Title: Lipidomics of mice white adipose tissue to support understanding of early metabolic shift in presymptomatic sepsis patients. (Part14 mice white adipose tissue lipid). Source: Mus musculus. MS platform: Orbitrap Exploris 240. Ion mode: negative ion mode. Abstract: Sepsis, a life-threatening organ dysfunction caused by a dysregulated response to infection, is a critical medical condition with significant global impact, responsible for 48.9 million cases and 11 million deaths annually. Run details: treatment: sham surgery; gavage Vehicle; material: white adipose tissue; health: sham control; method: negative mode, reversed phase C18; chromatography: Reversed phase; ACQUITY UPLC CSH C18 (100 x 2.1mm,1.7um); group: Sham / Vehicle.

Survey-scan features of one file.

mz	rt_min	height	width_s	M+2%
875.517	14.11	3.9e5	3	-
838.572	14.11	3.9e5	4	-
760.575	14.11	3.5e5	3	-
1379.134	14.11	3.5e5	3	-
1239.143	14.11	3.3e5	5	-
936.110	14.11	3.1e5	3	55
1374.242	14.11	3.0e5	3	-
203.082	14.11	2.5e5	6	-
935.111	14.11	2.1e5	6	-
1193.097	14.11	1.8e5	6	-
1099.199	14.12	1.1e6	4	-
1098.201	14.12	9.0e5	5	-
1362.204	14.12	8.1e5	4	63
1189.244	14.12	7.1e5	4	-
842.672	14.12	6.6e5	5	-
1354.192	14.12	6.6e5	24	-
1187.251	14.12	5.6e5	4	-
1191.235	14.12	4.2e5	8	-
1147.094	14.12	3.8e5	8	50
1145.096	14.12	2.9e5	8	-
1326.198	14.12	2.3e5	4	-
1400.228	14.12	2.1e5	8	-
744.533	14.12	2.0e5	3	-
1102.188	14.12	2.0e5	7	-
910.659	14.12	1.7e5	3	-
636.592	14.13	1.1e6	3	-
1311.184	14.13	6.7e5	9	28
1357.189	14.13	4.8e5	5	-
1422.177	14.13	3.5e5	8	-
756.590	14.13	3.1e5	8	-
695.576	14.13	2.8e5	3	-
1429.115	14.13	2.8e5	22	67
796.576	14.13	2.1e5	4	-
722.630	14.14	1.2e6	4	-
790.617	14.14	4.0e5	3	-
767.615	14.14	3.3e5	4	-
771.487	14.14	3.1e5	3	-
739.621	14.14	2.7e5	4	-
847.691	14.14	1.9e5	3	-
593.122	14.14	1.8e5	30	-
750.625	14.15	1.0e6	4	29
818.613	14.15	3.9e5	3	-
712.599	14.15	3.8e5	5	-
740.596	14.15	3.2e5	3	57
667.533	14.15	3.0e5	3	-
781.515	14.15	2.9e5	4	-
738.361	14.15	2.7e5	3	-
1361.209	14.15	2.7e5	7	-
704.619	14.15	1.7e5	3	-
1266.226	14.17	4.7e5	30	-
521.083	14.17	3.3e5	4	-
1145.205	14.17	1.9e5	3	-
1143.205	14.17	1.6e5	6	-
724.603	14.18	3.4e5	4	-
1192.233	14.18	3.1e5	11	-
900.715	14.18	1.6e5	3	-
1400.183	14.19	1.3e6	5	-
734.630	14.19	9.7e5	5	-
1416.220	14.19	5.4e5	5	-
885.706	14.19	2.2e5	6	-
1028.732	14.19	2.1e5	5	-
729.177	14.19	1.9e5	3	-
1409.196	14.19	1.9e5	4	-
1423.254	14.20	1.0e6	5	36
298.047	14.20	4.9e5	3	-
1100.273	14.20	4.9e5	3	54
1323.114	14.20	4.3e5	6	-
1461.196	14.20	4.2e5	7	69
951.233	14.20	2.6e5	3	60
1435.313	14.20	2.5e5	4	-
1366.215	14.20	2.4e5	13	-
876.681	14.20	2.2e5	4	-
240.059	14.21	1.2e6	4	-
872.637	14.21	1.1e6	5	17
241.056	14.21	8.6e5	4	-
1347.323	14.21	6.7e5	3	-
1025.251	14.21	6.6e5	5	90
1322.535	14.21	3.8e5	3	-
1099.272	14.21	3.5e5	4	-
203.074	14.21	3.3e5	4	-
445.084	14.21	2.7e5	3	-
1335.303	14.21	2.6e5	3	-
1437.167	14.21	2.2e5	3	-
299.044	14.21	2.0e5	5	-
227.493	14.21	1.7e5	11	-
989.649	14.21	1.7e5	5	-
679.608	14.21	1.6e5	4	-
1334.304	14.21	1.6e5	5	-
927.678	14.22	1.1e6	5	19
995.665	14.22	3.5e5	5	-
1472.227	14.22	3.3e5	4	48
914.685	14.22	2.8e5	6	-
930.641	14.22	1.9e5	7	-
1063.653	14.22	1.8e5	4	-
1129.264	14.22	1.6e5	7	-
1420.245	14.23	1.3e6	6	-
849.661	14.23	2.9e5	5	67
1417.216	14.23	2.8e5	5	-
1441.164	14.23	2.4e5	5	-
754.656	14.23	2.0e5	3	-
917.648	14.23	1.8e5	4	-
862.653	14.24	9.1e5	8	42
888.669	14.24	8.7e5	6	33
1008.658	14.24	2.3e5	4	-
1428.116	14.24	2.0e5	29	-
940.669	14.25	8.1e5	3	18
685.543	14.25	4.6e5	3	-
956.654	14.25	2.4e5	5	-
776.429	14.25	2.1e5	3	-
1157.168	14.26	1.1e6	5	-
766.401	14.26	4.1e5	4	76
893.154	14.26	3.1e5	7	74
757.504	14.26	2.6e5	4	-
1089.127	14.26	1.6e5	5	-
206.973	14.27	1.3e6	13	-
938.685	14.27	8.4e5	5	-
756.372	14.27	7.5e5	3	92
1361.209	14.27	3.7e5	7	-
1425.173	14.27	2.1e5	12	-
760.367	14.27	2.0e5	4	-
1143.205	14.27	1.9e5	4	78
1327.197	14.27	1.6e5	14	85
219.845	14.29	4.1e5	11	-
261.892	14.29	2.3e5	11	-
1278.210	14.30	1.0e6	3	44
1257.287	14.30	9.6e5	3	106
1276.212	14.30	7.9e5	3	-
1258.152	14.30	4.2e5	3	90
817.575	14.30	3.8e5	3	-
1286.245	14.30	3.3e5	3	106
205.840	14.30	2.9e5	6	-
785.564	14.30	2.1e5	3	40
680.620	14.30	2.0e5	4	-
492.109	14.30	1.9e5	11	94
1292.259	14.30	1.7e5	3	-
1266.174	14.31	9.2e5	3	-
207.837	14.31	2.7e5	11	-
1256.152	14.31	2.5e5	3	-
221.842	14.31	2.4e5	11	-
825.466	14.33	2.7e5	4	93
664.624	14.34	1.1e6	4	15
799.518	14.34	7.4e5	4	39
809.547	14.34	6.7e5	3	-
789.489	14.34	6.3e5	4	63
1353.191	14.34	5.2e5	14	-
1307.276	14.34	4.3e5	3	-
1376.263	14.34	3.6e5	3	81
1422.173	14.34	3.4e5	11	-
824.608	14.34	3.2e5	4	-
846.605	14.34	2.6e5	4	-
752.640	14.34	2.6e5	3	-
1358.186	14.34	2.2e5	10	-
1375.261	14.34	2.0e5	3	-
1356.190	14.35	5.4e5	24	-
914.687	14.35	4.4e5	5	-
1416.150	14.35	2.5e5	5	39
826.635	14.35	2.0e5	3	-
502.138	14.35	1.8e5	11	-
674.586	14.36	9.6e5	4	42
682.591	14.36	6.1e5	5	-
709.612	14.36	5.5e5	3	-
738.661	14.36	4.7e5	4	-
638.610	14.36	2.1e5	4	-
493.242	14.36	1.9e5	13	-
1266.230	14.36	1.8e5	8	58
752.601	14.37	1.2e6	4	12
760.607	14.37	6.4e5	4	-
821.547	14.37	5.1e5	4	-
800.618	14.37	2.7e5	4	-
1353.316	14.37	2.2e5	3	58
1413.150	14.37	1.8e5	7	-
806.647	14.37	1.8e5	3	-
676.624	14.38	9.7e5	4	13
924.675	14.38	6.8e5	4	18
1398.235	14.38	5.5e5	11	-
683.594	14.38	5.2e5	5	-
811.517	14.38	5.1e5	4	44
801.486	14.38	4.7e5	4	84
735.603	14.38	4.1e5	3	-
873.676	14.38	2.6e5	3	-
992.663	14.38	2.5e5	4	-
804.637	14.38	2.4e5	5	-
836.608	14.38	2.3e5	3	-
839.464	14.38	2.1e5	3	-
780.587	14.38	1.6e5	5	-
861.706	14.39	7.3e5	5	14
846.658	14.39	7.2e5	8	46
734.591	14.39	5.2e5	3	-
736.646	14.39	4.5e5	4	-
656.575	14.39	4.5e5	4	43
1423.173	14.39	4.1e5	11	-
1397.234	14.39	3.9e5	10	-
1460.202	14.39	3.4e5	37	-
1457.202	14.39	3.1e5	24	-
1421.171	14.39	2.6e5	10	-
1313.193	14.39	2.3e5	22	-
837.466	14.39	1.8e5	3	-
215.868	14.39	1.6e5	11	-
1307.184	14.41	8.9e5	20	-
650.608	14.41	6.4e5	4	-
785.503	14.41	3.6e5	3	53
775.473	14.41	3.5e5	3	-
795.531	14.41	3.2e5	4	-
1098.202	14.42	7.6e5	5	65
1097.200	14.42	6.1e5	5	-
1187.251	14.42	5.9e5	5	-
850.631	14.42	5.6e5	4	22
1301.244	14.42	2.3e5	5	-
1459.202	14.43	4.5e5	20	-
1484.235	14.44	1.1e6	6	-
1398.255	14.44	6.9e5	3	-
965.194	14.44	4.4e5	6	69
1408.323	14.44	1.9e5	4	-
1239.142	14.44	1.7e5	15	-
297.047	14.45	1.3e6	4	-
1463.331	14.45	1.1e6	4	-
1474.206	14.45	1.1e6	5	-
240.059	14.45	8.9e5	4	-
387.097	14.45	6.9e5	4	18
241.056	14.45	6.8e5	4	-
1494.263	14.45	5.6e5	5	-
1421.344	14.45	5.3e5	3	-
1099.273	14.45	4.6e5	4	-
874.699	14.45	3.7e5	4	-
1174.292	14.45	3.2e5	3	57
1396.122	14.45	2.8e5	3	-
1340.264	14.45	2.7e5	12	40
298.047	14.45	2.6e5	4	-
1173.289	14.45	2.2e5	4	-
1025.251	14.45	1.9e5	4	68
1499.255	14.45	1.7e5	5	-
1395.573	14.45	1.6e5	3	-
299.044	14.46	1.9e5	4	-
877.216	14.46	1.7e5	4	-
682.591	14.47	2.8e5	5	-
873.707	14.47	2.0e5	5	-
763.605	14.48	2.0e5	3	-
709.610	14.48	1.7e5	5	-
1293.225	14.53	5.6e5	14	-
207.837	14.53	3.5e5	6	-
205.840	14.53	3.5e5	6	-
261.892	14.53	2.8e5	11	-
221.842	14.53	2.4e5	12	-
229.921	14.53	1.7e5	10	-
219.845	14.54	3.7e5	11	-
1361.208	14.54	3.7e5	7	-
215.868	14.54	2.1e5	11	-
694.635	14.55	5.4e5	4	-
848.674	14.55	2.7e5	5	33
858.703	14.56	5.8e5	4	22
1285.193	14.56	2.8e5	8	57
502.137	14.56	1.7e5	10	-
1283.193	14.56	1.7e5	7	-
684.608	14.56	1.6e5	3	-
1342.197	14.58	1.2e6	3	68
1234.257	14.58	8.4e5	5	70
1340.188	14.58	7.0e5	3	-
1233.257	14.58	6.8e5	5	-
1350.231	14.58	6.0e5	3	-
741.636	14.58	6.0e5	4	11
1332.172	14.58	5.0e5	5	86
668.620	14.58	3.0e5	4	-
714.617	14.59	1.1e6	4	39
1331.305	14.59	5.8e5	3	-
792.633	14.59	5.4e5	4	10
728.626	14.59	2.9e5	8	27
1330.173	14.59	2.5e5	4	-
1360.262	14.59	2.4e5	3	-
678.639	14.59	2.1e5	3	-
738.661	14.60	5.7e5	4	16
1383.294	14.60	3.1e5	4	-
748.402	14.60	3.1e5	4	-
1030.747	14.60	1.9e5	5	-
1381.297	14.60	1.7e5	5	-
758.606	14.60	1.6e5	5	-
1301.244	14.61	2.3e5	6	-
736.646	14.62	8.6e5	4	-
688.601	14.62	5.9e5	3	33
1098.201	14.62	5.7e5	5	64
1097.201	14.62	5.1e5	6	-
726.617	14.62	3.9e5	4	-
766.617	14.62	2.4e5	3	-
753.637	14.62	1.9e5	4	-
804.634	14.62	1.6e5	5	-
727.620	14.65	5.8e5	5	-
809.547	14.65	1.6e5	3	-
697.610	14.65	1.6e5	4	-
700.601	14.66	1.2e6	5	35
680.620	14.66	1.1e6	4	13
778.617	14.66	4.2e5	5	15
670.591	14.66	2.1e5	4	36
224.027	14.67	1.2e6	3	-
297.047	14.67	1.0e6	3	12
1486.353	14.67	1.0e6	3	-
225.025	14.67	9.3e5	3	-
1397.235	14.67	6.0e5	15	-
240.059	14.67	4.9e5	3	-
664.623	14.67	3.8e5	4	-
241.056	14.67	3.7e5	3	-
1173.289	14.67	3.5e5	3	-
387.097	14.67	2.7e5	3	-
1495.362	14.67	1.8e5	3	-
582.880	14.67	1.6e5	35	-
890.685	14.68	1.0e6	5	17
1470.610	14.68	1.6e5	3	98
958.672	14.69	2.2e5	5	-
916.700	14.71	9.8e5	5	18
984.687	14.71	2.2e5	5	-
887.722	14.71	1.7e5	5	-
743.139	14.72	4.6e5	6	62
784.403	14.77	3.9e5	4	97
713.574	14.77	3.6e5	4	-
794.432	14.77	3.1e5	4	60
239.949	14.78	1.8e5	10	-
502.138	14.79	1.7e5	8	73
229.921	14.79	1.6e5	9	-
219.845	14.80	3.3e5	10	-
261.892	14.80	2.7e5	9	-
215.868	14.80	2.1e5	9	-
263.889	14.80	1.8e5	10	-
1173.290	14.80	1.6e5	4	-
205.840	14.81	2.8e5	10	-
207.837	14.81	2.6e5	9	-
1302.246	14.81	1.8e5	11	84
1187.251	14.82	1.1e6	5	-
724.646	14.82	3.2e5	5	-
738.662	14.82	3.2e5	4	-
714.617	14.82	1.8e5	4	-
1416.222	14.83	7.6e5	3	69
1098.201	14.83	4.8e5	5	68
1097.201	14.83	4.3e5	5	-
1414.224	14.83	3.6e5	3	-
1405.326	14.83	3.3e5	3	108
1406.192	14.83	3.1e5	3	90
906.478	14.83	2.5e5	3	80
1424.252	14.83	2.3e5	3	-
916.507	14.83	2.2e5	3	59
896.449	14.83	1.7e5	3	105
828.648	14.84	3.3e5	5	14
1085.128	14.84	2.4e5	5	-
712.647	14.85	4.3e5	5	14
239.060	14.88	1.1e6	4	-
313.078	14.88	9.1e5	4	14
297.047	14.88	6.0e5	4	-
224.027	14.88	5.7e5	3	-
225.025	14.88	5.1e5	3	-
1249.308	14.88	1.7e5	3	-
240.059	14.88	1.6e5	4	-
804.708	14.89	2.1e5	4	-
684.606	14.90	4.3e5	4	32
711.625	14.90	2.4e5	4	-
874.690	14.92	3.9e5	6	-
1338.269	14.94	5.3e5	15	80
1337.268	14.94	3.9e5	15	-
221.842	14.94	2.4e5	9	-
207.837	14.95	4.1e5	8	-
205.840	14.95	3.9e5	8	-
219.845	14.96	3.7e5	9	-
1097.201	14.96	2.9e5	4	107
215.868	14.96	2.2e5	9	-
461.116	14.96	1.9e5	5	20
817.650	14.97	6.4e5	4	18
263.889	14.97	2.1e5	9	-
229.921	14.97	1.8e5	9	-
876.704	14.99	1.8e5	7	17
696.651	15.05	3.2e5	4	12
224.027	15.07	3.1e5	4	-
297.047	15.07	2.7e5	4	-
225.025	15.07	2.5e5	3	-
1490.236	15.07	1.7e5	5	84
207.837	15.15	2.8e5	8	-
205.840	15.17	2.4e5	8	-
502.138	15.17	1.8e5	8	65
229.921	15.18	1.6e5	9	-
1447.964	15.21	4.2e5	5	44
224.027	15.25	2.0e5	4	-
205.840	15.36	2.4e5	8	-
1397.948	15.36	1.7e5	7	45
1423.964	15.41	2.8e5	7	47
223.028	15.42	1.0e6	4	-
1449.980	15.44	5.0e5	5	41
1475.995	15.50	1.8e5	5	-
223.028	15.57	6.4e5	5	-
1373.948	15.58	1.7e5	6	38
1399.963	15.60	4.1e5	7	40
1447.962	15.62	1.9e5	5	-
1425.980	15.63	5.9e5	6	42
1473.977	15.66	1.9e5	5	-
1451.995	15.67	6.4e5	5	42
1478.011	15.71	1.7e5	7	41
1401.980	15.83	6.4e5	5	37
1423.963	15.84	1.9e5	6	-
1427.996	15.86	8.4e5	5	40
1449.978	15.86	2.3e5	6	-
1454.011	15.89	4.5e5	5	46
261.892	15.92	3.2e5	298	-
502.138	15.92	2.4e5	16	64
263.889	16.07	2.2e5	268	-
1403.995	16.08	8.9e5	5	41
1425.978	16.08	2.8e5	5	44
